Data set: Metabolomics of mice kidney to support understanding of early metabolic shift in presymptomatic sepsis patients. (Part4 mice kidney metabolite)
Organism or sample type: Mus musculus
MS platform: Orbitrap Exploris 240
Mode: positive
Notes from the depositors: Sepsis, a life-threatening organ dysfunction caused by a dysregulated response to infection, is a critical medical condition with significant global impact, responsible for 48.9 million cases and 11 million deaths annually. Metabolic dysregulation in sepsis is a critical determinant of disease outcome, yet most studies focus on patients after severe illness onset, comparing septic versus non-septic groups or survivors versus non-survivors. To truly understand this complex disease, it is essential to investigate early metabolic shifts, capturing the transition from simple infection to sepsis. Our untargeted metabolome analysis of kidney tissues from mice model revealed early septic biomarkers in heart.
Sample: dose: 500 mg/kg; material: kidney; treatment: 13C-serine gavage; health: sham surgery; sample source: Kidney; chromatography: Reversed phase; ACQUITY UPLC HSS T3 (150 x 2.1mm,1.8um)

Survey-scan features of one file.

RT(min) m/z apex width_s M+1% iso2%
6.39 595.006 2.2e5 3 81 -
6.39 416.213 2.0e5 3 - -
6.40 393.745 7.0e5 3 - -
6.40 366.202 5.4e5 4 - -
6.40 318.203 5.2e5 3 - -
6.40 476.238 3.1e5 3 41 -
6.40 827.074 2.2e5 3 - -
6.40 628.692 2.2e5 3 - -
6.40 421.281 2.0e5 4 - -
6.40 737.048 1.8e5 3 114 -
6.40 505.257 1.8e5 4 - -
6.40 403.219 1.7e5 3 - -
6.41 163.075 6.1e5 3 - -
6.41 675.026 4.0e5 3 106 -
6.41 410.738 3.1e5 3 - -
6.41 635.402 2.6e5 3 - -
6.41 627.320 2.6e5 3 - -
6.41 576.827 1.8e5 3 - -
6.41 737.882 1.6e5 5 72 -
6.41 609.373 1.6e5 3 - -
6.42 276.134 9.9e5 3 - -
6.42 202.084 6.1e5 3 - -
6.42 621.289 5.1e5 3 - -
6.42 694.990 2.8e5 3 - -
6.42 695.192 2.6e5 3 - -
6.42 583.646 2.2e5 3 - -
6.42 709.683 2.2e5 4 - -
6.43 324.190 1.0e6 5 16 -
6.43 306.145 8.6e5 3 - -
6.43 402.234 8.4e5 3 - -
6.43 649.341 7.2e5 3 - -
6.43 497.740 7.0e5 3 - -
6.43 213.160 5.6e5 5 - -
6.43 429.258 5.3e5 3 - -
6.43 672.889 4.4e5 3 - -
6.43 807.263 3.6e5 3 - -
6.43 672.721 3.3e5 3 120 -
6.43 807.466 3.3e5 3 - -
6.43 543.386 2.7e5 3 - -
6.43 731.400 2.1e5 5 - -
6.43 807.063 1.9e5 3 - -
6.43 807.664 1.9e5 3 - -
6.43 388.185 1.8e5 5 - -
6.43 336.192 1.7e5 3 - -
6.43 506.772 1.7e5 3 - -
6.44 780.947 1.6e6 3 93 -
6.44 701.913 1.3e6 3 70 -
6.44 672.010 1.1e6 3 85 -
6.44 544.789 1.0e6 3 57 -
6.44 736.076 9.1e5 3 112 -
6.44 632.011 6.2e5 3 136 -
6.44 805.474 6.1e5 3 104 -
6.44 552.559 4.4e5 3 - -
6.44 552.309 4.3e5 3 - -
6.44 559.314 3.9e5 2 95 -
6.44 639.320 3.7e5 3 - -
6.44 579.325 3.7e5 3 57 -
6.44 525.636 3.5e5 3 78 -
6.44 529.335 3.1e5 3 - -
6.44 474.329 2.7e5 6 - -
6.44 646.664 2.5e5 3 - -
6.44 791.938 2.0e5 3 98 -
6.44 524.598 1.9e5 4 - -
6.44 639.653 1.9e5 3 - -
6.44 653.865 1.7e5 3 - -
6.44 703.380 1.6e5 3 - -
6.44 557.825 1.6e5 5 - -
6.45 564.343 1.4e6 3 77 -
6.45 423.760 6.8e5 3 - -
6.45 423.510 6.5e5 3 - -
6.45 537.265 4.4e5 3 - -
6.45 609.334 4.1e5 3 53 -
6.45 515.282 3.9e5 2 - -
6.45 528.292 3.8e5 3 - -
6.45 654.369 2.3e5 4 - -
6.45 613.331 2.3e5 3 - -
6.45 683.360 2.0e5 3 - -
6.45 560.332 1.8e5 3 - -
6.45 620.318 1.6e5 3 - -
6.46 272.089 1.7e6 3 - -
6.46 281.150 1.2e6 3 - -
6.46 795.109 9.4e5 2 102 -
6.46 184.097 5.7e5 3 - -
6.46 202.180 4.5e5 3 - -
6.46 198.112 4.1e5 3 - -
6.46 260.130 3.8e5 3 - -
6.46 389.588 3.8e5 4 - -
6.46 761.101 3.8e5 3 75 -
6.46 602.352 3.0e5 3 - -
6.46 334.140 2.7e5 3 - -
6.46 537.296 2.6e5 3 - -
6.46 600.826 2.2e5 3 113 -
6.46 187.126 2.1e5 332 - -
6.46 526.702 2.0e5 3 - -
6.46 114.066 1.8e5 63 - -
6.46 550.334 1.7e5 3 - -
6.47 583.377 6.2e5 5 75 -
6.47 316.223 4.2e5 3 - -
6.47 745.394 4.2e5 3 - -
6.47 391.238 3.7e5 3 - -
6.47 749.984 3.4e5 2 - -
6.47 567.291 2.8e5 3 - -
6.47 658.126 2.7e5 3 - -
6.47 806.396 2.0e5 3 - -
6.47 805.164 2.0e5 3 - -
6.47 156.102 2.0e5 4 - -
6.47 806.986 1.6e5 7 - -
6.49 450.761 1.3e6 3 45 -
6.49 573.817 1.1e6 3 57 -
6.49 249.127 1.1e6 2 - -
6.49 86.096 1.0e6 3 - -
6.49 371.228 1.0e6 3 - -
6.49 298.116 7.3e5 3 - -
6.49 841.423 5.2e5 3 129 -
6.49 474.293 4.8e5 3 - -
6.49 649.869 4.5e5 3 - -
6.49 784.084 4.5e5 3 119 -
6.49 496.274 3.6e5 2 - -
6.49 766.399 3.1e5 5 - -
6.49 359.229 2.4e5 3 - -
6.49 721.395 2.1e5 3 - -
6.49 722.806 1.6e5 3 - -
6.50 267.168 1.2e6 3 - -
6.50 625.844 6.6e5 3 61 -
6.50 117.070 6.4e5 4 - -
6.50 258.170 6.1e5 3 - -
6.50 205.083 5.6e5 3 - -
6.50 752.439 4.3e5 3 83 -
6.50 430.263 4.0e5 3 - -
6.50 812.982 3.2e5 3 - -
6.50 417.565 3.0e5 4 95 -
6.50 726.761 2.3e5 3 111 -
6.50 356.161 1.6e5 5 - -
6.51 683.854 9.5e5 3 68 -
6.51 430.244 6.2e5 3 - -
6.51 839.004 6.0e5 3 95 -
6.51 285.124 6.0e5 3 - -
6.51 470.297 5.4e5 3 - -
6.51 567.000 5.3e5 3 97 -
6.51 330.143 5.3e5 3 - -
6.51 420.757 3.9e5 3 - -
6.51 489.310 3.6e5 2 - -
6.51 569.316 3.6e5 3 92 -
6.51 781.819 2.5e5 3 106 -
6.51 577.978 2.4e5 3 - -
6.51 701.399 2.1e5 5 - -
6.51 316.128 2.0e5 3 - -
6.52 492.818 1.2e6 3 58 -
6.52 616.331 6.6e5 3 53 -
6.52 822.775 6.6e5 3 132 -
6.52 317.147 6.2e5 3 - -
6.52 309.145 4.3e5 3 - -
6.52 660.025 2.5e5 3 128 -
6.52 584.811 2.5e5 3 52 -
6.52 425.222 2.0e5 3 - -
6.53 387.260 1.6e6 5 - -
6.53 316.212 1.3e6 3 - -
6.53 636.357 1.1e6 3 96 -
6.53 603.000 9.9e5 3 72 -
6.53 533.349 6.9e5 3 - -
6.53 401.287 6.7e5 3 - -
6.53 526.961 6.6e5 3 101 -
6.53 166.086 6.3e5 3 - -
6.53 446.260 6.2e5 3 - -
6.53 288.192 5.9e5 3 - -
6.53 497.620 5.7e5 3 119 -
6.53 174.149 5.1e5 3 - -
6.53 665.369 5.0e5 3 - -
6.53 130.086 4.9e5 3 - -
6.53 72.081 4.8e5 6 - -
6.53 409.242 4.6e5 5 - -
6.53 798.946 4.6e5 3 85 -
6.53 414.248 3.8e5 3 - -
6.53 477.769 3.7e5 4 - -
6.53 541.608 3.6e5 3 98 -
6.53 477.519 3.4e5 3 - -
6.53 812.409 3.4e5 3 - -
6.53 185.128 2.8e5 4 - -
6.53 746.932 1.7e5 3 - -
6.54 386.719 1.2e6 3 - -
6.54 534.296 7.0e5 3 - -
6.54 491.250 6.8e5 3 - -
6.54 673.358 6.5e5 3 53 -
6.54 606.358 6.2e5 3 40 -
6.54 297.127 5.7e5 3 - -
6.54 486.256 4.3e5 3 - -
6.54 508.238 4.3e5 3 - -
6.54 366.202 4.1e5 4 - -
6.54 484.276 3.8e5 3 49 -
6.54 606.106 3.7e5 3 107 -
6.54 414.188 3.3e5 3 - -
6.54 335.716 3.0e5 3 - -
6.54 909.170 2.6e5 3 148 -
6.54 641.028 2.1e5 3 - -
6.54 513.560 1.9e5 3 - -
6.55 682.380 1.0e6 3 50 -
6.55 257.150 8.7e5 3 - -
6.55 296.158 8.1e5 3 - -
6.55 658.698 7.3e5 3 119 -
6.55 787.913 6.7e5 3 79 -
6.55 601.288 6.0e5 3 61 -
6.55 682.131 5.9e5 3 134 -
6.55 657.431 5.8e5 3 - -
6.55 624.843 4.5e5 3 73 -
6.55 636.825 3.8e5 3 - -
6.55 388.185 2.8e5 3 - -
6.55 684.073 2.5e5 4 77 -
6.55 619.753 2.4e5 3 - -
6.55 621.018 2.1e5 3 - -
6.56 782.931 1.3e6 3 83 -
6.56 488.308 7.9e5 2 - -
6.56 503.325 6.9e5 3 - -
6.56 255.132 6.7e5 3 - -
6.56 586.980 6.2e5 3 110 -
6.56 345.213 5.4e5 3 - -
6.56 164.074 4.8e5 3 - -
6.56 252.166 4.4e5 3 - -
6.56 496.318 4.0e5 3 - -
6.56 364.227 3.2e5 3 - -
6.56 630.661 3.2e5 3 - -
6.56 690.132 3.0e5 3 - -
6.56 738.715 3.0e5 3 128 -
6.56 403.255 1.8e5 3 - -
6.56 712.390 1.8e5 3 - -
6.56 573.596 1.7e5 3 - -
6.57 253.152 1.5e6 3 - -
6.57 478.272 1.3e6 3 55 -
6.57 332.218 4.8e5 3 - -
6.57 594.351 4.7e5 3 60 -
6.57 326.148 3.6e5 3 - -
6.57 683.729 3.0e5 4 - -
6.57 764.460 2.0e5 3 178 -
6.57 785.397 1.7e5 5 - -
6.59 132.102 1.6e6 3 - -
6.59 260.161 1.5e6 3 - -
6.59 656.350 1.3e6 3 58 -
6.59 282.143 1.2e6 3 - -
6.59 578.359 8.6e5 3 59 -
6.59 775.405 8.2e5 3 110 -
6.59 697.705 6.4e5 3 114 -
6.59 875.233 4.3e5 3 - -
6.59 620.338 3.6e5 3 - -
6.59 729.361 3.4e5 3 - -
6.59 581.806 2.4e5 3 95 -
6.59 667.342 2.0e5 6 - -
6.59 598.357 1.7e5 3 - -
6.60 558.832 1.4e6 3 51 -
6.60 703.900 1.4e6 3 79 -
6.60 329.150 1.1e6 3 - -
6.60 846.469 9.2e5 2 84 -
6.60 295.165 8.8e5 3 - -
6.60 472.325 8.1e5 3 - -
6.60 469.602 7.6e5 3 79 -
6.60 371.235 6.7e5 3 - -
6.60 399.261 6.2e5 5 - -
6.60 874.831 5.9e5 3 - -
6.60 654.026 5.1e5 3 104 -
6.60 875.032 4.2e5 3 - -
6.60 636.703 3.0e5 3 - -
6.60 283.142 2.9e5 3 - -
6.60 199.180 2.8e5 14 - -
6.60 875.431 2.5e5 3 - -
6.60 187.108 1.9e5 8 - -
6.61 331.989 1.6e6 3 68 -
6.61 644.909 1.6e6 3 69 -
6.61 489.275 1.4e6 3 60 -
6.61 430.276 1.1e6 3 69 -
6.61 346.234 9.3e5 3 - -
6.61 302.208 8.9e5 3 - -
6.61 637.346 6.8e5 3 142 -
6.61 511.794 6.5e5 3 66 -
6.61 497.480 5.9e5 3 70 -
6.61 368.216 5.1e5 3 - -
6.61 324.190 4.8e5 3 - -
6.61 490.287 4.5e5 3 - -
6.61 310.174 3.1e5 4 - -
6.61 417.235 2.8e5 3 - -
6.61 553.839 2.7e5 3 - -
6.61 781.411 2.7e5 3 - -
6.61 171.113 2.6e5 3 - -
6.61 143.118 2.2e5 5 - -
6.62 256.166 1.3e6 3 - -
6.62 336.192 1.3e6 3 16 -
6.62 296.158 1.2e6 3 - -
6.62 413.756 1.1e6 3 53 -
6.62 257.150 1.1e6 3 - -
6.62 433.748 8.4e5 3 45 -
6.62 848.767 8.0e5 3 135 -
6.62 478.266 7.7e5 3 59 -
6.62 712.869 7.2e5 3 89 -
6.62 716.895 6.1e5 3 84 -
6.62 358.174 6.0e5 3 - -
6.62 680.413 5.6e5 3 93 -
6.62 759.074 5.2e5 2 71 -
6.62 637.078 5.0e5 3 - -
6.62 288.192 4.6e5 3 - -
6.62 850.494 4.6e5 3 - -
6.62 453.943 4.2e5 3 99 -
6.62 546.268 3.9e5 3 - -
6.62 568.250 3.8e5 3 - -
6.62 446.241 3.5e5 3 - -
6.62 637.870 2.9e5 3 - -
6.62 758.965 2.0e5 3 - -
6.62 709.384 1.7e5 5 - -
6.63 518.801 1.5e6 3 59 -
6.63 255.132 1.3e6 3 - -
6.63 524.793 8.6e5 3 - -
6.63 561.300 6.4e5 3 - -
6.63 561.550 5.8e5 3 - -
6.63 748.063 4.9e5 3 - -
6.63 580.070 4.6e5 3 - -
6.63 794.922 4.3e5 4 77 -
6.63 499.275 2.8e5 3 - -
6.63 580.321 2.3e5 3 - -
6.63 411.221 2.3e5 5 - -
6.63 171.101 2.0e5 12 - -
6.64 76.039 1.5e6 3 - -
6.64 553.660 1.5e6 3 83 -
6.64 623.842 1.4e6 4 - -
6.64 373.245 1.3e6 3 21 -
6.64 624.093 1.2e6 3 - -
6.64 216.063 9.3e5 2 - -
6.64 623.592 9.0e5 4 25 -
6.64 640.581 6.9e5 3 - -
6.64 853.774 6.7e5 3 100 -
6.64 829.986 6.3e5 3 - -
6.64 560.103 6.2e5 3 - -
6.64 559.853 6.0e5 2 - -
6.64 395.227 5.8e5 3 - -
6.64 746.134 5.6e5 3 163 -
6.64 568.346 5.4e5 3 63 -
6.64 640.831 5.4e5 3 - -
6.64 514.981 4.8e5 3 91 -
6.64 157.133 4.7e5 5 - -
6.64 831.411 4.5e5 2 - -
6.64 831.217 4.2e5 2 - -
6.64 624.343 4.2e5 4 - -
6.64 640.332 4.0e5 3 - -
6.64 283.126 2.9e5 4 - -
6.64 678.332 2.6e5 3 - -
6.64 549.324 2.5e5 4 - -
6.64 499.074 2.4e5 3 - -
6.64 831.121 1.6e5 5 126 -
6.65 346.180 1.2e6 3 - -
6.65 657.675 8.1e5 3 97 -
6.65 359.229 4.0e5 3 - -
6.65 334.179 3.3e5 5 - -
6.65 446.275 3.2e5 3 - -
6.65 334.223 2.9e5 2 - -
6.65 608.345 2.7e5 3 - -
6.65 499.476 2.5e5 3 - -
6.65 652.041 2.4e5 6 126 -
6.65 197.128 1.8e5 3 - -
6.65 356.162 1.7e5 3 - -
6.66 328.223 1.5e6 3 - -
6.66 853.478 1.4e6 3 108 -
6.66 675.387 1.4e6 3 113 -
6.66 662.347 7.6e5 3 111 -
6.66 382.245 7.5e5 3 - -
6.66 666.394 6.9e5 3 - -
6.66 665.357 6.0e5 3 - -
6.66 754.918 5.9e5 3 69 -
6.66 318.203 5.5e5 3 - -
6.66 888.189 4.5e5 3 - -
6.66 413.276 4.5e5 4 - -
6.66 596.328 4.3e5 3 - -
6.66 786.155 2.5e5 3 - -
6.66 340.184 2.3e5 4 - -
6.66 281.099 2.2e5 3 - -
6.66 199.126 2.1e5 19 - -
6.66 350.206 2.0e5 3 - -
6.66 435.257 1.7e5 4 - -
6.67 338.205 1.4e6 3 - -
6.67 203.139 1.1e6 3 - -
6.67 225.121 6.0e5 2 - -
6.67 458.297 5.7e5 3 - -
6.67 598.657 5.6e5 3 103 -
6.67 612.313 4.0e5 3 152 -
6.67 906.973 3.9e5 3 99 -
6.67 435.273 2.2e5 5 - -
6.67 918.468 2.0e5 3 - -
6.68 463.751 8.7e5 2 - -
6.68 261.144 8.6e5 3 - -
6.68 825.954 8.0e5 3 97 -
6.68 601.356 6.3e5 4 84 -
6.68 813.931 6.1e5 3 - -
6.68 669.349 5.8e5 3 - -
6.68 741.720 4.9e5 3 - -
6.68 521.748 3.2e5 3 - -
6.68 346.197 2.3e5 3 - -
6.68 754.407 2.0e5 4 - -
6.70 375.130 1.6e6 3 16 -
6.70 267.134 1.5e6 3 - -
6.70 711.926 8.8e5 3 - -
6.70 568.831 8.6e5 3 - -
6.70 609.656 6.8e5 3 97 -
6.70 241.094 5.6e5 2 - -
6.70 379.556 5.1e5 3 - -
6.70 590.028 5.0e5 3 70 -
6.70 814.181 4.7e5 3 - -
